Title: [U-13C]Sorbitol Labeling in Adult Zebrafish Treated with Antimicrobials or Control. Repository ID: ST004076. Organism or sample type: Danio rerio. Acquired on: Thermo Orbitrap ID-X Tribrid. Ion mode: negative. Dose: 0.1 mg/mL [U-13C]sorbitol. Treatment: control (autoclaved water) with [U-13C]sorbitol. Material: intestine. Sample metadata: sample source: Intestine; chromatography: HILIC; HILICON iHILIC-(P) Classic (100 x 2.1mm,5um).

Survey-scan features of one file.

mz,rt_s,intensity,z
246.981,823,1.7e4,-
96.961,823,1.1e4,-
464.931,823,8.9e3,-
197.944,823,5.7e3,-
181.010,823,1.1e5,-
127.997,823,4.5e3,-
146.966,824,2.7e4,-
223.016,824,7.0e3,-
116.973,824,6.8e3,-
116.073,824,4.1e3,-
263.013,824,5.4e4,-
155.003,824,8.3e3,-
223.026,824,6.7e3,-
119.037,824,6.0e3,-
89.025,824,1.6e4,-
119.038,824,6.3e3,-
427.019,824,6.1e3,-
156.950,824,5.2e3,-
196.946,824,4.3e3,-
246.983,825,1.1e4,-
120.038,825,6.9e3,-
96.970,825,4.0e3,-
78.959,825,3.8e4,-
141.014,826,5.6e4,-
141.022,827,4.3e4,-
141.026,827,1.1e4,-
173.424,827,5.0e3,-
196.945,828,1.0e4,-
140.965,829,8.0e3,-
305.069,829,4.6e3,2
174.953,829,2.4e4,-
182.990,829,7.2e3,-
141.071,829,4.3e3,-
78.959,830,3.7e4,-
78.959,834,5.2e4,-
96.970,834,6.6e3,-
114.937,834,5.0e3,-
73.030,837,4.6e3,-
174.961,837,9.5e4,-
156.950,837,1.2e4,-
174.952,838,2.6e4,-
125.900,839,2.3e4,-
255.235,839,5.9e3,1
166.975,840,1.1e4,-
174.948,841,6.5e3,-
156.950,841,6.4e3,-
120.038,841,5.8e3,-
78.959,842,6.8e4,-
83.025,843,4.7e3,-
156.949,843,9.7e3,-
119.037,843,8.7e3,-
202.079,845,2.4e4,-
89.025,846,8.7e4,-
125.900,846,2.9e4,-
120.039,848,4.4e3,-
123.902,848,8.6e4,-
78.959,849,5.6e4,-
125.900,850,3.2e4,1
99.008,850,4.4e3,-
114.936,850,2.1e4,-
174.952,851,4.2e4,-
255.235,851,7.9e3,1
117.020,852,4.7e3,-
125.900,854,3.2e4,-
99.007,854,1.1e4,-
89.025,855,1.0e5,-
103.040,855,2.0e4,-
272.926,855,4.3e3,-
103.040,856,1.0e4,-
159.114,856,5.2e3,-
130.087,856,1.9e4,-
442.017,856,1.0e4,-
78.959,858,5.2e4,-
275.017,860,6.7e3,-
87.009,862,6.9e3,-
273.001,862,4.7e3,-
174.966,862,4.6e3,-
174.967,863,4.6e3,-
191.014,864,7.0e3,-
99.007,864,5.8e3,-
366.984,865,5.0e3,-
111.009,866,1.1e5,1
174.952,866,2.5e4,-
173.009,866,6.4e3,-
112.052,866,6.1e3,-
191.022,869,1.7e4,-
78.959,869,8.1e3,-
193.026,870,4.4e3,-
125.900,870,3.7e4,-
174.952,870,2.6e4,-
87.009,870,6.3e3,-
101.025,870,5.4e3,-
174.959,873,6.5e4,-
482.962,875,1.7e4,-
402.995,875,5.5e3,-
347.039,875,4.1e3,-
174.968,875,4.0e3,-
174.951,876,7.9e3,-
99.007,876,4.0e3,-
78.959,877,6.3e4,-
